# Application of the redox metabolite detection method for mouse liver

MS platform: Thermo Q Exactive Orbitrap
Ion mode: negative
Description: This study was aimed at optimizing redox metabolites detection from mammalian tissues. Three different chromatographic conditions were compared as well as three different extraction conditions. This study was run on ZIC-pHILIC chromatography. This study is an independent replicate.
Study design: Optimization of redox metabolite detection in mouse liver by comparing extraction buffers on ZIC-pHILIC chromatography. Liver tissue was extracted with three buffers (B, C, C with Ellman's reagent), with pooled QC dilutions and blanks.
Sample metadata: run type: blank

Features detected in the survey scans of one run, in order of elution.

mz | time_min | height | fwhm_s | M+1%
172.106 | 8.86 | 1.8e4 | 18 | -
130.095 | 8.86 | 1.7e4 | 9 | -
155.947 | 8.86 | 1.7e4 | 9 | -
83.014 | 8.88 | 2.7e4 | 36 | -
116.072 | 8.88 | 2.6e4 | 38 | -
192.103 | 8.88 | 2.4e4 | 17 | -
156.955 | 8.88 | 2.3e4 | 56 | -
264.925 | 8.88 | 2.1e4 | 12 | -
280.207 | 8.88 | 1.6e4 | 9 | -
221.118 | 8.91 | 2.4e4 | 17 | -
296.883 | 8.91 | 2.0e4 | 8 | -
191.108 | 8.91 | 1.9e4 | 8 | -
295.885 | 8.93 | 6.9e4 | 9 | -
246.930 | 8.93 | 3.2e4 | 65 | -
139.015 | 8.93 | 2.7e4 | 15 | -
198.004 | 8.93 | 2.6e4 | 17 | -
140.035 | 8.93 | 2.2e4 | 20 | -
400.868 | 8.93 | 1.8e4 | 11 | -
296.617 | 8.95 | 1.9e4 | 3 | -
257.981 | 8.96 | 9.5e4 | 5 | -
224.060 | 8.96 | 8.7e4 | 3 | -
96.978 | 8.96 | 8.5e4 | 11 | -
201.982 | 8.96 | 7.5e4 | 6 | -
182.010 | 8.96 | 6.7e4 | 23 | -
166.015 | 8.96 | 5.4e4 | 66 | -
136.999 | 8.96 | 4.7e4 | 5 | -
297.883 | 8.96 | 4.6e4 | 9 | -
340.204 | 8.96 | 4.5e4 | 22 | -
181.026 | 8.96 | 3.8e4 | 5 | -
233.020 | 8.96 | 3.8e4 | 4 | -
207.012 | 8.96 | 3.8e4 | 17 | -
90.010 | 8.96 | 3.4e4 | 11 | -
259.984 | 8.96 | 3.4e4 | 3 | -
510.253 | 8.96 | 2.8e4 | 5 | -
165.031 | 8.96 | 2.8e4 | 29 | -
365.975 | 8.96 | 2.5e4 | 5 | -
244.985 | 8.96 | 2.3e4 | 9 | -
393.982 | 8.96 | 2.3e4 | 6 | -
138.942 | 8.96 | 2.2e4 | 24 | -
279.127 | 8.96 | 2.2e4 | 3 | -
162.020 | 8.96 | 2.0e4 | 6 | -
350.975 | 8.96 | 2.0e4 | 5 | -
281.143 | 8.96 | 2.0e4 | 5 | -
181.014 | 8.96 | 2.0e4 | 6 | -
180.030 | 8.96 | 2.0e4 | 17 | -
249.015 | 8.96 | 1.8e4 | 15 | -
123.946 | 8.96 | 1.8e4 | 11 | -
208.935 | 8.96 | 1.8e4 | 11 | -
312.968 | 8.96 | 1.8e4 | 6 | -
99.009 | 8.98 | 9.2e4 | 8 | -
328.925 | 8.98 | 3.0e4 | 5 | -
220.936 | 8.98 | 2.8e4 | 6 | -
96.985 | 8.98 | 2.8e4 | 47 | -
205.025 | 8.98 | 2.4e4 | 8 | -
304.918 | 8.98 | 2.0e4 | 5 | -
292.891 | 8.98 | 1.9e4 | 8 | -
126.056 | 8.98 | 1.7e4 | 8 | -
103.004 | 9.01 | 2.1e4 | 8 | -
134.923 | 9.01 | 1.7e4 | 8 | -
245.103 | 9.01 | 1.7e4 | 6 | -
120.046 | 9.01 | 1.6e4 | 12 | -
163.015 | 9.03 | 3.5e4 | 15 | -
167.108 | 9.03 | 2.9e4 | 17 | -
136.863 | 9.03 | 2.3e4 | 8 | -
172.106 | 9.03 | 2.0e4 | 17 | -
206.047 | 9.03 | 1.9e4 | 8 | -
165.056 | 9.03 | 1.9e4 | 17 | -
257.925 | 9.03 | 1.6e4 | 20 | -
312.172 | 9.06 | 8.7e4 | 6 | -
724.966 | 9.06 | 8.5e4 | 12 | -
458.237 | 9.06 | 6.1e4 | 4 | -
140.981 | 9.06 | 4.7e4 | 23 | -
335.017 | 9.06 | 3.2e4 | 11 | -
476.248 | 9.06 | 2.8e4 | 12 | -
327.164 | 9.06 | 2.5e4 | 4 | -
263.132 | 9.06 | 2.5e4 | 12 | -
139.040 | 9.06 | 2.5e4 | 20 | -
516.279 | 9.06 | 2.4e4 | 12 | -
536.266 | 9.06 | 2.4e4 | 12 | -
439.114 | 9.06 | 2.4e4 | 8 | -
143.916 | 9.06 | 2.4e4 | 9 | -
310.973 | 9.06 | 2.3e4 | 6 | -
341.179 | 9.06 | 2.2e4 | 7 | -
297.244 | 9.06 | 2.0e4 | 14 | -
179.035 | 9.06 | 1.9e4 | 8 | -
292.192 | 9.06 | 1.7e4 | 5 | -
472.216 | 9.06 | 1.7e4 | 9 | -
478.264 | 9.08 | 9.1e4 | 10 | 32
412.962 | 9.08 | 4.0e4 | 9 | -
474.232 | 9.08 | 1.9e4 | 3 | -
456.221 | 9.08 | 1.6e4 | 5 | -
123.045 | 9.08 | 2.2e4 | 36 | -
288.887 | 9.08 | 2.1e4 | 6 | -
125.900 | 9.08 | 2.1e4 | 20 | -
199.007 | 9.08 | 2.0e4 | 12 | -
495.262 | 9.08 | 1.6e4 | 15 | -
339.164 | 9.11 | 2.4e4 | 7 | -
186.158 | 9.11 | 1.8e4 | 6 | -
94.030 | 9.11 | 1.8e4 | 6 | -
137.941 | 9.11 | 1.6e4 | 11 | -
344.979 | 9.13 | 5.1e4 | 12 | -
224.060 | 9.13 | 4.8e4 | 8 | -
294.904 | 9.13 | 4.2e4 | 77 | -
313.165 | 9.13 | 2.5e4 | 4 | -
181.087 | 9.13 | 1.9e4 | 18 | -
166.957 | 9.13 | 1.9e4 | 12 | -
358.881 | 9.13 | 1.6e4 | 9 | -
306.897 | 9.16 | 2.4e4 | 14 | -
494.258 | 9.18 | 4.3e4 | 12 | -
281.143 | 9.18 | 4.0e4 | 11 | -
327.180 | 9.18 | 2.0e4 | 14 | -
328.879 | 9.18 | 6.4e4 | 57 | -
279.127 | 9.18 | 5.4e4 | 5 | -
280.983 | 9.18 | 4.4e4 | 11 | -
139.076 | 9.18 | 3.1e4 | 65 | -
510.253 | 9.18 | 3.0e4 | 9 | 37
410.967 | 9.18 | 2.7e4 | 8 | -
298.156 | 9.18 | 2.4e4 | 19 | -
280.905 | 9.18 | 2.4e4 | 8 | -
294.179 | 9.18 | 2.3e4 | 14 | -
220.936 | 9.18 | 2.3e4 | 12 | -
296.617 | 9.18 | 2.1e4 | 11 | -
253.144 | 9.18 | 1.8e4 | 3 | -
310.972 | 9.18 | 1.8e4 | 14 | -
207.139 | 9.18 | 1.8e4 | 6 | -
203.056 | 9.18 | 1.8e4 | 8 | -
309.101 | 9.18 | 1.7e4 | 5 | -
125.024 | 9.18 | 1.7e4 | 21 | -
88.988 | 9.21 | 5.4e4 | 96 | -
168.989 | 9.21 | 2.3e4 | 17 | -
183.139 | 9.21 | 2.3e4 | 26 | -
119.050 | 9.21 | 2.2e4 | 23 | -
221.155 | 9.21 | 2.0e4 | 5 | -
239.129 | 9.21 | 1.6e4 | 6 | -
190.919 | 9.23 | 3.0e4 | 21 | -
297.883 | 9.23 | 2.0e4 | 4 | -
164.035 | 9.23 | 2.0e4 | 17 | -
233.924 | 9.23 | 2.0e4 | 9 | -
145.051 | 9.26 | 7.8e4 | 358 | -
96.970 | 9.26 | 2.6e4 | 63 | -
277.145 | 9.26 | 2.3e4 | 5 | -
275.935 | 9.26 | 2.1e4 | 6 | -
215.129 | 9.26 | 1.8e4 | 6 | -
148.962 | 9.26 | 1.8e4 | 42 | -
312.968 | 9.26 | 1.6e4 | 15 | -
510.253 | 9.28 | 3.7e4 | 5 | -
325.992 | 9.28 | 1.7e4 | 14 | -
111.009 | 9.28 | 9.1e4 | 86 | -
224.060 | 9.28 | 5.5e4 | 3 | -
155.002 | 9.28 | 3.3e4 | 26 | -
244.985 | 9.28 | 3.0e4 | 15 | -
269.212 | 9.28 | 2.1e4 | 23 | -
167.071 | 9.28 | 2.0e4 | 14 | -
153.056 | 9.28 | 1.8e4 | 15 | -
235.954 | 9.31 | 3.1e4 | 5 | -
123.009 | 9.31 | 2.2e4 | 12 | -
137.987 | 9.31 | 2.1e4 | 11 | -
213.150 | 9.31 | 2.0e4 | 18 | -
108.045 | 9.31 | 1.9e4 | 20 | -
434.844 | 9.31 | 1.8e4 | 6 | -
207.103 | 9.31 | 1.7e4 | 21 | -
175.025 | 9.33 | 5.6e4 | 17 | -
134.865 | 9.33 | 4.5e4 | 23 | -
309.174 | 9.33 | 2.8e4 | 30 | -
230.986 | 9.33 | 2.6e4 | 4 | -
163.015 | 9.33 | 2.5e4 | 14 | -
144.992 | 9.33 | 2.5e4 | 26 | -
181.014 | 9.33 | 2.4e4 | 8 | -
412.962 | 9.33 | 2.3e4 | 5 | -
225.150 | 9.33 | 2.1e4 | 9 | -
131.926 | 9.33 | 2.1e4 | 6 | -
466.988 | 9.33 | 1.7e4 | 3 | -
294.982 | 9.33 | 1.7e4 | 8 | -
295.138 | 9.33 | 1.6e4 | 3 | -
200.986 | 9.33 | 1.6e4 | 6 | -
242.176 | 9.35 | 2.8e4 | 6 | -
168.030 | 9.36 | 2.4e4 | 17 | -
528.263 | 9.36 | 2.2e4 | 3 | -
83.014 | 9.36 | 2.2e4 | 21 | -
169.098 | 9.36 | 2.0e4 | 14 | -
362.855 | 9.36 | 1.6e4 | 17 | -
121.066 | 9.36 | 1.6e4 | 6 | -
262.907 | 9.38 | 8.4e4 | 118 | -
109.041 | 9.38 | 2.6e4 | 50 | -
197.097 | 9.38 | 1.9e4 | 23 | -
197.082 | 9.38 | 1.8e4 | 8 | -
247.170 | 9.38 | 1.7e4 | 27 | -
83.050 | 9.38 | 1.6e4 | 6 | -
149.010 | 9.41 | 2.3e4 | 20 | -
290.987 | 9.41 | 2.0e4 | 15 | -
197.118 | 9.41 | 1.9e4 | 8 | -
233.924 | 9.41 | 1.9e4 | 15 | -
94.993 | 9.43 | 2.4e4 | 45 | -
296.883 | 9.43 | 1.9e4 | 36 | -
139.040 | 9.43 | 1.7e4 | 24 | -
364.991 | 9.46 | 5.3e4 | 6 | -
166.957 | 9.46 | 2.4e4 | 33 | -
425.986 | 9.46 | 1.8e4 | 3 | -
327.180 | 9.46 | 1.7e4 | 6 | -
295.885 | 9.48 | 2.4e4 | 14 | -
99.009 | 9.48 | 8.8e4 | 26 | -
156.955 | 9.48 | 2.5e4 | 21 | -
112.040 | 9.48 | 2.1e4 | 21 | -
297.883 | 9.48 | 2.1e4 | 12 | -
234.932 | 9.48 | 2.0e4 | 8 | -
96.977 | 9.51 | 9.4e4 | 32 | -
130.095 | 9.51 | 2.3e4 | 9 | -
344.979 | 9.51 | 2.0e4 | 8 | -
166.051 | 9.51 | 1.8e4 | 39 | -
183.139 | 9.54 | 1.9e4 | 8 | -
109.029 | 9.54 | 1.8e4 | 18 | -
240.871 | 9.54 | 1.6e4 | 5 | -
137.941 | 9.56 | 2.2e4 | 8 | -
116.035 | 9.56 | 1.9e4 | 11 | -
335.017 | 9.56 | 1.7e4 | 6 | -
90.028 | 9.56 | 1.6e4 | 12 | -
130.087 | 9.59 | 2.7e4 | 197 | -
172.917 | 9.59 | 2.5e4 | 63 | -
167.108 | 9.59 | 2.3e4 | 20 | -
136.999 | 9.59 | 2.3e4 | 9 | -
298.156 | 9.59 | 1.8e4 | 9 | -
167.072 | 9.59 | 1.7e4 | 12 | -
121.066 | 9.59 | 1.6e4 | 12 | -
136.974 | 9.59 | 1.6e4 | 21 | -
150.938 | 9.61 | 2.3e4 | 35 | -
250.948 | 9.61 | 2.0e4 | 6 | -
397.964 | 9.61 | 1.7e4 | 6 | -
431.031 | 9.61 | 1.6e4 | 36 | -
100.040 | 9.64 | 2.5e4 | 110 | -
336.899 | 9.64 | 2.4e4 | 20 | -
155.947 | 9.64 | 2.3e4 | 17 | -
168.949 | 9.64 | 1.9e4 | 9 | -
366.940 | 9.64 | 1.8e4 | 6 | -
235.954 | 9.66 | 3.9e4 | 6 | -
173.118 | 9.66 | 2.9e4 | 45 | -
292.891 | 9.66 | 2.8e4 | 12 | -
208.935 | 9.66 | 2.4e4 | 14 | -
298.875 | 9.66 | 1.6e4 | 6 | -
139.007 | 9.69 | 4.4e4 | 6 | -
114.020 | 9.69 | 2.8e4 | 68 | -
221.118 | 9.69 | 2.7e4 | 14 | -
163.015 | 9.69 | 2.7e4 | 17 | -
83.014 | 9.69 | 2.4e4 | 15 | -
497.277 | 9.69 | 2.3e4 | 5 | -
100.968 | 9.69 | 1.8e4 | 9 | -
180.030 | 9.69 | 1.8e4 | 24 | -
257.925 | 9.69 | 1.7e4 | 24 | -
114.935 | 9.69 | 1.6e4 | 11 | -
494.258 | 9.71 | 2.6e4 | 6 | -
393.982 | 9.71 | 1.7e4 | 14 | -
96.978 | 9.71 | 8.9e4 | 49 | -
224.060 | 9.71 | 6.8e4 | 6 | -
257.981 | 9.71 | 6.2e4 | 5 | -
510.253 | 9.71 | 2.9e4 | 3 | -
513.272 | 9.71 | 2.6e4 | 3 | -
168.989 | 9.71 | 2.2e4 | 17 | -
425.985 | 9.71 | 1.8e4 | 5 | -
259.985 | 9.71 | 1.6e4 | 3 | -
295.885 | 9.74 | 2.6e4 | 6 | -
125.024 | 9.74 | 2.5e4 | 46 | -
103.004 | 9.74 | 2.4e4 | 15 | -
205.026 | 9.74 | 2.2e4 | 12 | -
172.106 | 9.74 | 1.9e4 | 12 | -
297.883 | 9.74 | 1.9e4 | 6 | -
150.938 | 9.74 | 1.9e4 | 9 | -
183.139 | 9.74 | 1.8e4 | 11 | -
298.047 | 9.76 | 2.2e4 | 6 | -
123.009 | 9.76 | 2.2e4 | 23 | -
235.134 | 9.76 | 2.1e4 | 5 | -
466.989 | 9.76 | 1.7e4 | 5 | -
211.134 | 9.79 | 3.2e4 | 185 | -
137.987 | 9.79 | 2.2e4 | 24 | -
173.046 | 9.79 | 2.2e4 | 29 | -
111.020 | 9.79 | 2.2e4 | 14 | -
197.082 | 9.79 | 1.9e4 | 20 | -
97.029 | 9.79 | 1.7e4 | 8 | -
110.976 | 9.81 | 7.7e4 | 6 | -
139.999 | 9.81 | 4.8e4 | 44 | -
139.007 | 9.81 | 4.6e4 | 6 | -
163.015 | 9.81 | 3.7e4 | 16 | -
199.007 | 9.81 | 3.1e4 | 8 | -
181.992 | 9.81 | 2.1e4 | 6 | -
136.953 | 9.81 | 1.9e4 | 20 | -
116.035 | 9.81 | 1.8e4 | 15 | -
112.004 | 9.81 | 1.7e4 | 8 | -
350.861 | 9.81 | 1.7e4 | 10 | -
512.269 | 9.84 | 9.7e4 | 5 | 21
224.060 | 9.84 | 7.4e4 | 6 | -
201.982 | 9.84 | 5.8e4 | 8 | -
264.899 | 9.84 | 5.0e4 | 41 | -
478.264 | 9.84 | 4.5e4 | 5 | 30
724.966 | 9.84 | 4.1e4 | 6 | -
137.967 | 9.84 | 4.0e4 | 22 | -
267.144 | 9.84 | 4.0e4 | 6 | -
426.938 | 9.84 | 3.1e4 | 4 | -
365.975 | 9.84 | 2.9e4 | 5 | -
494.258 | 9.84 | 2.8e4 | 3 | -
240.887 | 9.84 | 2.7e4 | 30 | -
905.985 | 9.84 | 2.7e4 | 6 | -
460.253 | 9.84 | 2.5e4 | 6 | -
149.010 | 9.84 | 2.3e4 | 8 | -
201.077 | 9.84 | 2.3e4 | 9 | -
528.264 | 9.84 | 2.3e4 | 3 | -
397.965 | 9.84 | 2.1e4 | 6 | -
296.617 | 9.84 | 2.1e4 | 3 | -
275.013 | 9.84 | 2.1e4 | 6 | -
245.971 | 9.84 | 1.9e4 | 6 | -
393.981 | 9.84 | 1.9e4 | 11 | -
269.212 | 9.84 | 1.9e4 | 6 | -
259.984 | 9.84 | 1.8e4 | 5 | -
362.994 | 9.84 | 1.7e4 | 6 | -
237.871 | 9.84 | 1.7e4 | 10 | -
281.143 | 9.84 | 1.7e4 | 5 | -
168.949 | 9.84 | 1.6e4 | 9 | -
474.232 | 9.84 | 1.6e4 | 5 | -
298.156 | 9.84 | 1.6e4 | 5 | -
192.103 | 9.86 | 2.1e4 | 12 | -
136.974 | 9.86 | 1.9e4 | 6 | -
122.970 | 9.86 | 1.9e4 | 6 | -
238.892 | 9.89 | 9.4e4 | 23 | -
258.882 | 9.89 | 6.6e4 | 34 | -
236.912 | 9.89 | 4.9e4 | 44 | -
254.856 | 9.89 | 4.2e4 | 17 | -
292.870 | 9.89 | 2.0e4 | 6 | -
152.918 | 9.91 | 9.8e4 | 50 | -
117.929 | 9.91 | 4.0e4 | 32 | -
203.056 | 9.91 | 2.9e4 | 39 | -
108.045 | 9.91 | 2.2e4 | 21 | -
294.849 | 9.91 | 2.1e4 | 22 | -
119.050 | 9.91 | 1.9e4 | 42 | -
190.919 | 9.91 | 1.9e4 | 29 | -
195.906 | 9.94 | 5.7e4 | 30 | -
134.916 | 9.94 | 3.5e4 | 34 | -
143.916 | 9.94 | 3.0e4 | 18 | -
296.617 | 9.94 | 2.6e4 | 5 | -
273.883 | 9.94 | 2.6e4 | 8 | -
300.866 | 9.94 | 2.3e4 | 27 | -
380.823 | 9.94 | 1.9e4 | 18 | -
485.134 | 9.94 | 1.7e4 | 9 | -
282.897 | 9.94 | 1.7e4 | 5 | -
358.841 | 9.96 | 2.9e4 | 25 | -
260.873 | 9.96 | 8.5e4 | 30 | -
272.883 | 9.96 | 8.2e4 | 16 | -
194.928 | 9.96 | 5.8e4 | 25 | -
176.933 | 9.96 | 3.1e4 | 27 | -
288.950 | 9.96 | 3.0e4 | 9 | -
208.935 | 9.96 | 2.5e4 | 33 | -
181.026 | 9.96 | 2.5e4 | 29 | -
181.087 | 9.96 | 2.3e4 | 16 | -
196.011 | 9.96 | 2.2e4 | 27 | -
75.045 | 9.96 | 2.2e4 | 40 | -
196.903 | 9.96 | 2.1e4 | 18 | -
213.150 | 9.96 | 2.0e4 | 43 | -
126.020 | 9.96 | 1.9e4 | 8 | -
150.938 | 9.96 | 1.7e4 | 11 | -
99.009 | 9.99 | 8.9e4 | 12 | -
336.859 | 9.99 | 4.6e4 | 14 | -
402.805 | 9.99 | 2.3e4 | 13 | -
218.944 | 9.99 | 2.0e4 | 14 | -
174.937 | 9.99 | 2.0e4 | 13 | -
242.904 | 9.99 | 2.0e4 | 19 | -
499.149 | 9.99 | 1.8e4 | 7 | -
137.987 | 9.99 | 1.8e4 | 16 | -
130.095 | 9.99 | 1.6e4 | 14 | -
192.910 | 10.02 | 9.6e4 | 47 | -
324.854 | 10.02 | 2.8e4 | 10 | -
112.040 | 10.02 | 2.7e4 | 25 | -
314.889 | 10.02 | 2.6e4 | 6 | -
144.992 | 10.02 | 1.8e4 | 25 | -
280.236 | 10.02 | 1.7e4 | 15 | -
98.956 | 10.06 | 5.9e4 | 40 | -
200.986 | 10.06 | 2.9e4 | 91 | -
96.970 | 10.06 | 2.8e4 | 35 | -
240.880 | 10.06 | 2.3e4 | 28 | -
298.874 | 10.06 | 1.8e4 | 18 | -
234.921 | 10.06 | 1.6e4 | 35 | -
192.103 | 10.06 | 1.6e4 | 13 | -
233.020 | 10.10 | 2.2e4 | 8 | -
179.035 | 10.10 | 2.1e4 | 37 | -
114.020 | 10.10 | 2.1e4 | 23 | -
365.994 | 10.10 | 1.7e4 | 15 | -
224.060 | 10.13 | 6.9e4 | 6 | -
200.945 | 10.13 | 3.6e4 | 31 | -
93.019 | 10.13 | 2.8e4 | 85 | -
242.176 | 10.13 | 2.7e4 | 9 | -
136.940 | 10.13 | 2.6e4 | 39 | -
239.201 | 10.13 | 2.5e4 | 8 | -
232.874 | 10.13 | 2.2e4 | 18 | -
211.145 | 10.13 | 1.9e4 | 18 | -
253.144 | 10.13 | 1.9e4 | 7 | -
425.985 | 10.13 | 1.6e4 | 4 | -
191.129 | 10.17 | 2.5e4 | 41 | -
136.974 | 10.17 | 2.1e4 | 11 | -
94.030 | 10.17 | 1.9e4 | 11 | -
123.009 | 10.17 | 1.8e4 | 9 | -
364.847 | 10.19 | 2.1e4 | 15 | -
98.972 | 10.21 | 4.3e4 | 81 | -
92.025 | 10.21 | 2.1e4 | 13 | -
124.040 | 10.24 | 2.5e4 | 41 | -
116.072 | 10.24 | 2.2e4 | 50 | -
